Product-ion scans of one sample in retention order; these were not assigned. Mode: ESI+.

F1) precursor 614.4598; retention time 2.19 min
mass = [88.1153,103.0421,121.0675,131.0684,133.0686,133.0875,135.0801,147.0820,165.0939,191.0924,221.1158,221.1303,233.1892,235.1212,241.1327,241.1523,309.1586,327.1783,373.1856,431.3323,485.3050,485.3176,532.3435,555.3072,593.3986,593.4385,614.4614]
RelativeIntensity = [2.66,1.05,1.04,0.56,0.84,2.01,0.57,1.48,1.88,0.76,2.00,0.54,2.71,1.40,1.23,1.87,0.64,1.77,13.37,2.03,4.07,1.82,1.13,1.15,3.57,0.89,100.00]

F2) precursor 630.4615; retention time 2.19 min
mass = [59.0647,83.0846,86.0964,89.0629,100.1149,119.0838,119.0895,133.0674,184.0758,213.1411,221.1334,263.1253,341.3079,390.2811,397.2057,411.1829,416.2444,417.2505,447.3083,483.2815,489.3290,489.3583,501.1593,531.2819,571.2957,571.3208,571.3374,612.3425,612.3692]
RelativeIntensity = [17.52,8.70,6.33,6.43,20.28,8.72,8.18,4.72,61.05,13.94,8.11,4.42,15.11,5.39,8.15,16.60,8.34,6.96,47.60,6.00,6.03,100.00,18.32,58.80,42.37,9.78,6.52,23.63,15.18]

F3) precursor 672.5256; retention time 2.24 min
mass = [89.0603,133.0862,177.1129,184.0732,265.1631,295.1949,371.2254,415.2550,459.2801,489.3442,531.3722,551.4203,552.4396,613.3452,654.3707,655.4966,672.5264]
RelativeIntensity = [2.21,3.38,3.23,9.51,0.87,2.01,1.02,2.36,17.41,1.47,0.91,0.79,1.90,3.30,1.23,3.13,100.00]

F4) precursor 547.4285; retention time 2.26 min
mass = [133.0835,135.0943,165.0898,166.0907,177.1087,222.1559,223.1635,360.2103,361.2089,362.2099,362.2272,416.2660,417.2740,418.2761,473.3359,474.3351,530.3618,530.4026,547.4280]
RelativeIntensity = [2.15,1.03,0.96,2.38,1.80,1.40,1.84,5.44,7.12,3.95,1.68,3.63,11.91,9.48,3.14,7.85,1.35,22.25,100.00]

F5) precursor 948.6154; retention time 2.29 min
mass = [133.0840,177.1080,184.0744,233.1932,277.2298,309.1777,396.7431,486.1911,499.2790,504.1967,505.1929,696.4468,889.4485,890.5201,930.5671,931.5060,945.5630,948.6158]
RelativeIntensity = [1.37,0.79,2.94,0.60,0.99,1.04,1.18,1.31,0.88,1.33,5.77,1.56,1.77,2.36,0.60,1.81,1.82,100.00]

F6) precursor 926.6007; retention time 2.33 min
mass = [133.0883,184.0738,219.1186,247.2031,277.2156,411.2232,663.3960,663.4225,696.4438,785.4855,808.4676,867.4314,896.0725,908.4882,908.5392,909.5532,909.6499,923.6511,926.6042]
RelativeIntensity = [0.87,1.63,0.75,2.99,0.79,0.51,4.20,2.53,0.83,0.53,0.54,1.49,0.57,0.76,0.95,0.76,0.76,0.58,100.00]

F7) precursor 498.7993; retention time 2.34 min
mass = [59.0639,135.0879,184.0711,284.1780,285.1766,371.2410,481.3897,483.3628]
RelativeIntensity = [54.47,8.23,38.47,23.89,100.00,40.97,93.31,15.59]

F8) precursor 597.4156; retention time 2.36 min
mass = [57.0721,133.0855,147.0812,177.1121,213.0924,233.1852,239.1047,239.1456,468.2656,476.7836,477.3307,503.2888,524.3342,532.8134,579.8748,579.9054,580.3940,588.9039,597.4154]
RelativeIntensity = [5.85,12.45,4.07,8.07,5.60,2.20,5.19,2.23,4.67,2.10,3.14,2.15,3.30,3.32,2.31,2.31,13.29,44.81,100.00]

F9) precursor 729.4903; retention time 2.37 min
mass = [89.0604,131.0732,133.0846,134.0866,161.0908,177.1117,221.1337,233.1898,247.2129,259.1295,277.2146,289.2157,388.2458,395.2604,410.1396,427.3116,431.2507,488.3436,520.3168,603.3936,603.4421,676.4155,691.4612,708.4946,727.1690,729.4918]
RelativeIntensity = [1.91,1.21,4.53,1.02,1.90,1.25,1.57,2.36,2.21,1.70,3.47,1.19,1.04,1.05,1.42,1.45,1.46,1.16,3.61,1.73,3.23,1.37,1.16,6.54,2.13,100.00]

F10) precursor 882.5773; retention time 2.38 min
mass = [89.0604,133.0861,177.1111,184.0708,221.1411,233.1928,247.2032,277.2144,303.2327,520.3259,547.3266,619.3679,687.4343,766.4769,810.5014,823.4055,864.4960,874.0659,879.7560,882.5769]
RelativeIntensity = [0.67,1.28,0.79,0.80,0.67,0.66,1.58,1.55,0.59,0.57,0.59,3.40,0.79,0.69,0.64,1.11,0.91,2.44,1.17,100.00]

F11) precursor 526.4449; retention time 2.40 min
mass = [88.0778,88.1127,184.0729,198.0871,199.0869,200.0945,385.2689,508.3594,526.4443]
RelativeIntensity = [2.90,45.95,3.70,3.99,3.81,2.55,2.00,2.91,100.00]

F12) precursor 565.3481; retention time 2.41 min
mass = [57.0727,89.0625,121.0631,133.0853,147.0784,165.0898,177.1113,191.1025,209.1229,221.1367,233.1905,235.1233,239.1447,259.2043,275.2417,277.2169,309.1777,345.7468,353.2207,371.2292,374.7453,388.2475,396.7610,415.2493,432.2775,459.2819,476.3028,503.2964,505.3197,511.3255,520.3283,521.9883,555.3527,559.3690,565.3502]
RelativeIntensity = [2.46,1.89,1.61,5.51,3.10,1.70,5.24,2.91,1.77,3.27,4.96,1.54,1.21,3.30,2.13,6.71,1.18,1.24,1.89,1.40,1.30,1.65,2.44,2.73,2.32,2.94,1.70,1.38,3.88,1.51,1.27,2.71,2.63,15.71,100.00]

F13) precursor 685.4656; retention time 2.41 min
mass = [87.0462,89.0600,133.0875,175.0982,177.1125,233.1891,247.2041,257.1986,259.2103,275.2022,277.2195,283.2124,319.2233,342.0132,359.2101,415.2551,415.2694,427.3094,432.2779,433.2926,444.3358,447.2586,471.3185,532.3951,559.3892,562.3896,570.3953,602.4373,609.3806,627.4049,653.4235,664.4686,685.4651]
RelativeIntensity = [1.46,2.76,4.32,2.28,2.50,2.44,1.81,1.43,1.85,1.38,3.02,1.93,2.51,1.42,1.21,1.30,1.30,1.19,1.59,1.57,1.21,1.21,2.22,1.18,2.71,1.21,1.37,1.57,1.57,2.24,1.96,7.40,100.00]

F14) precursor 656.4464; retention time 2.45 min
mass = [131.0663,147.0804,175.0959,256.1762,269.1972,275.2296,277.2162,287.1989,561.4004,582.2322,583.2519,638.3956,639.3103,639.3480]
RelativeIntensity = [4.76,5.04,9.62,4.43,9.09,4.60,12.11,5.28,4.92,16.72,40.86,5.25,100.00,11.38]

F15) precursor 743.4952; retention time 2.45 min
mass = [87.0441,121.0648,133.0850,145.0632,177.0982,177.1066,417.2944,683.3448,734.9778,743.4861]
RelativeIntensity = [0.71,0.56,0.59,0.61,1.02,1.52,4.42,0.66,1.38,100.00]

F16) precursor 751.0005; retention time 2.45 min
mass = [87.0451,89.0617,121.0664,131.0691,133.0862,147.0791,161.0928,165.0893,175.0953,177.1113,221.1354,233.1893,247.2036,259.2042,275.2325,277.2151,283.1708,303.2288,323.1794,352.7308,353.2291,379.2541,432.2759,467.3033,487.2864,511.3310,555.3464,599.3830,686.4240,705.4476,722.4625,742.4894,750.9993]
RelativeIntensity = [0.83,1.26,0.72,1.18,3.09,1.29,0.59,0.73,1.02,1.54,0.82,1.53,2.46,1.34,0.83,2.02,0.64,2.11,0.69,0.60,1.02,0.86,0.88,0.70,1.88,0.59,0.83,0.86,1.26,0.64,0.76,5.33,100.00]

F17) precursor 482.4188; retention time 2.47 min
mass = [88.0749,88.1121,100.1144,310.3072,341.3028,421.2733,464.3101]
RelativeIntensity = [4.40,18.86,4.43,8.38,100.00,12.80,30.77]

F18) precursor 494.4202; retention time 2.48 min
mass = [83.0857,100.1121,434.2570,494.4203]
RelativeIntensity = [2.02,20.52,0.90,100.00]

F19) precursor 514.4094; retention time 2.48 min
mass = [88.1118,89.0577,121.0594,133.0838,165.0891,315.1758,347.2893,371.2484,385.2562,427.3070,441.3032,441.3276,497.3787,497.3936,514.4092]
RelativeIntensity = [7.78,1.84,4.83,8.68,7.52,24.85,7.27,21.61,5.74,6.05,8.20,6.15,20.65,6.52,100.00]

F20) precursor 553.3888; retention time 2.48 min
mass = [89.0590,133.0818,171.0739,177.1065,432.7524,488.8169,493.2784,544.8785,553.3838]
RelativeIntensity = [5.32,5.32,4.02,2.73,4.26,3.40,6.83,49.54,100.00]

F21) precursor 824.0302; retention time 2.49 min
mass = [89.0593,133.0843,177.1140,185.0958,520.3422,775.4922,815.5287,824.0288]
RelativeIntensity = [1.20,3.90,1.12,1.72,3.86,2.35,8.45,100.00]

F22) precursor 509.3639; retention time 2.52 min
mass = [89.0609,449.2631,491.3538,492.3435,500.8476]
RelativeIntensity = [11.39,100.00,13.37,40.15,94.93]

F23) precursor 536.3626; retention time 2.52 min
mass = [57.0714,87.0463,89.0584,103.0402,119.0826,121.0639,131.0728,133.0867,147.0631,147.0881,149.0960,165.0893,175.0928,177.1096,191.0963,199.1233,221.1456,233.1902,239.1469,259.2026,273.2213,277.2154,279.1482,281.0581,283.1751,293.1985,304.2426,339.1961,371.2308,374.7358,415.2451,490.2953,520.3333,530.3560,536.3638]
RelativeIntensity = [35.55,19.40,33.17,10.19,15.34,13.25,20.69,67.19,19.48,11.83,12.26,25.43,20.69,46.78,27.77,14.17,13.44,30.23,15.53,37.18,14.94,46.80,10.06,16.83,13.51,17.19,14.02,14.79,39.80,11.66,12.27,13.34,34.36,84.24,100.00]

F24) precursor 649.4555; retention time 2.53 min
mass = [89.0610,133.0872,134.0900,175.0999,177.1112,184.0724,185.0734,235.1649,260.2020,277.2177,348.3078,382.2154,488.3300,507.3715,508.3539,508.3650,520.3333,561.3795,632.4673,640.9149,649.4635]
RelativeIntensity = [31.62,37.55,31.02,26.59,40.13,75.97,72.90,20.54,21.61,66.92,50.00,13.10,29.62,67.91,45.31,75.53,30.55,31.73,84.26,67.86,100.00]

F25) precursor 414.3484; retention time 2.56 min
mass = [88.1117,102.1323,121.0587,121.0674,122.0629,122.0754,133.0849,165.0875,166.0925,167.0939,227.1278,228.1338,229.1317,284.1936,285.1946,285.2149,340.2530,341.2592,353.9359,353.9643,414.3481]
RelativeIntensity = [11.59,5.14,2.32,4.02,2.33,1.75,2.43,7.01,3.98,3.07,18.73,35.77,22.17,4.00,8.01,2.67,8.33,18.36,3.97,3.97,100.00]

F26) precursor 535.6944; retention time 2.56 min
mass = [55.0572,89.0637,100.1119,101.1107,133.0857,165.0950,177.1009,233.2012,278.2229,406.2339,406.2666,518.3606,518.3709,535.6925]
RelativeIntensity = [8.28,7.90,30.30,25.24,16.08,7.17,7.42,8.52,9.30,5.62,11.24,57.15,36.74,100.00]

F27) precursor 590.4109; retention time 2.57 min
mass = [57.0788,89.0550,121.0662,133.0875,149.0923,152.0751,161.0954,165.0922,179.0994,184.0728,211.1302,227.1339,233.1935,277.2186,279.1465,287.2159,375.2531,432.2753,449.3148,460.2952,515.3547,517.3489,530.3398,572.3416,572.4243,573.3657,573.3973,573.4446]
RelativeIntensity = [5.89,27.58,32.18,17.98,19.04,38.46,19.79,15.02,20.86,26.44,5.66,5.88,17.87,12.98,13.03,6.61,15.11,8.10,16.53,16.72,26.54,35.47,26.94,27.98,37.32,93.36,100.00,18.67]

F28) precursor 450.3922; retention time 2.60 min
mass = [83.0853,100.1131,450.3970]
RelativeIntensity = [4.50,55.96,100.00]

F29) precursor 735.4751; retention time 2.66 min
mass = [113.0648,133.0832,147.0676,161.0473,175.0948,177.1105,233.1830,277.2189,459.2152,487.0780,552.3677,718.5123,726.9283,726.9854,727.4688,735.4739]
RelativeIntensity = [0.71,2.90,1.09,1.14,0.89,1.19,1.37,2.24,0.96,1.48,1.58,1.80,1.81,0.60,1.81,100.00]

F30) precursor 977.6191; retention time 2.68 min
mass = [277.2166,659.2911,700.5140,977.6131]
RelativeIntensity = [1.16,19.98,1.85,100.00]

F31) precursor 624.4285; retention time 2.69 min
mass = [57.0695,89.0626,91.0523,121.0640,131.0714,133.0820,147.0805,177.1257,191.1027,209.1164,211.1337,221.1397,233.1892,277.2190,278.2099,287.2092,319.2195,341.3074,367.2042,471.3382,483.3723,503.8004,559.8582,560.3546,564.2553,624.4227]
RelativeIntensity = [1.10,1.72,1.39,2.00,1.25,0.84,0.88,3.63,1.51,1.05,1.06,1.62,14.14,5.46,5.47,1.85,1.95,8.07,2.79,1.58,0.80,2.45,8.43,0.86,3.46,100.00]

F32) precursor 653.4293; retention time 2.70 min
mass = [581.2335,636.2884,637.2982,637.3373,653.4333]
RelativeIntensity = [4.94,31.05,62.16,5.18,100.00]

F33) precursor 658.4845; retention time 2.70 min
mass = [100.1129,184.0765,277.1425,403.3253,517.3672,517.3881,585.2515,640.4000,641.3079,641.3367,641.3469,641.4555,656.3297,658.4927]
RelativeIntensity = [2.69,3.64,3.35,17.52,4.58,11.45,16.24,6.79,29.74,7.65,8.50,27.20,5.16,100.00]

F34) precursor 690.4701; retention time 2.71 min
mass = [121.0587,133.0808,184.0750,347.2995,549.3948,549.4344,561.3623,629.4409,630.3637,673.4820,673.4990,681.9476,690.4772]
RelativeIntensity = [4.47,10.56,19.60,9.48,4.77,4.77,9.63,7.65,5.11,7.92,13.19,7.97,100.00]

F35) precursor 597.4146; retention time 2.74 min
mass = [57.0713,89.0595,100.1150,133.0827,147.0779,161.0957,177.1192,221.1407,275.2121,277.2167,319.2219,321.2325,345.2430,363.2593,427.3030,471.3413,488.3640,515.3482,532.3868,570.8997,576.4184,595.4321,597.4120]
RelativeIntensity = [2.82,5.29,5.29,4.31,1.51,3.16,4.97,3.70,6.20,9.18,3.34,1.12,5.78,3.56,6.44,2.70,5.50,12.72,1.44,14.87,4.48,6.08,100.00]

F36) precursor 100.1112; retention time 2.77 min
mass = [55.0572,83.0869,100.1133]
RelativeIntensity = [100.00,74.76,85.45]

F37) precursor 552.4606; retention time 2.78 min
mass = [57.0717,57.0786,83.0836,89.0561,100.1124,121.0686,133.0797,133.0882,133.0984,147.0782,175.0974,177.1128,227.1219,233.1906,271.1536,335.2130,387.2350,400.3015,411.3132,451.2300,487.3236,512.8410,526.3427,552.4650]
RelativeIntensity = [0.87,0.66,1.19,0.82,8.87,0.96,1.00,0.67,0.67,1.40,1.53,2.89,1.31,1.77,1.43,1.06,1.71,2.32,2.93,1.23,1.28,2.62,3.32,100.00]

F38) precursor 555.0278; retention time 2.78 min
mass = [57.0717,88.1096,89.0601,100.1141,121.0639,131.0768,133.0846,152.1006,163.0762,165.0874,171.0768,177.1222,183.1039,219.1255,233.1212,233.1804,233.1977,277.2218,358.2870,497.8472,516.3477,555.0312]
RelativeIntensity = [4.58,2.28,1.14,3.64,9.34,5.55,4.20,4.49,6.20,10.91,6.35,8.07,3.28,5.39,5.55,3.70,3.70,8.07,6.88,2.71,8.27,100.00]

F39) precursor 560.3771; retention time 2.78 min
mass = [57.0722,87.0437,121.0977,133.0878,153.0856,165.0946,177.1105,233.1847,247.1682,259.1993,277.2106,486.7925,501.2958,542.8649,543.4190,560.3794]
RelativeIntensity = [1.60,2.63,1.55,4.48,2.62,3.63,2.82,2.16,1.11,4.54,3.52,1.56,7.11,3.29,4.93,100.00]

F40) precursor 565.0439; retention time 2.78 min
mass = [57.0731,91.0511,133.0887,147.0670,147.0859,165.0857,175.0970,177.1071,209.1167,233.1917,277.2143,565.0460]
RelativeIntensity = [2.14,2.75,1.66,0.87,5.24,4.63,2.86,8.62,9.37,3.30,4.79,100.00]

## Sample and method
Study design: Rats selectively bred for low (LCR) or high (HCR) running capacity were sampled at rest or after 10 minutes of exercise. Mitochondria isolated from gastrocnemius muscle were profiled by lipidomics-style LC-MS. The design compares exercise versus rest and the two lines.
Method: positive mode
Run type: pooled QC
Dataset: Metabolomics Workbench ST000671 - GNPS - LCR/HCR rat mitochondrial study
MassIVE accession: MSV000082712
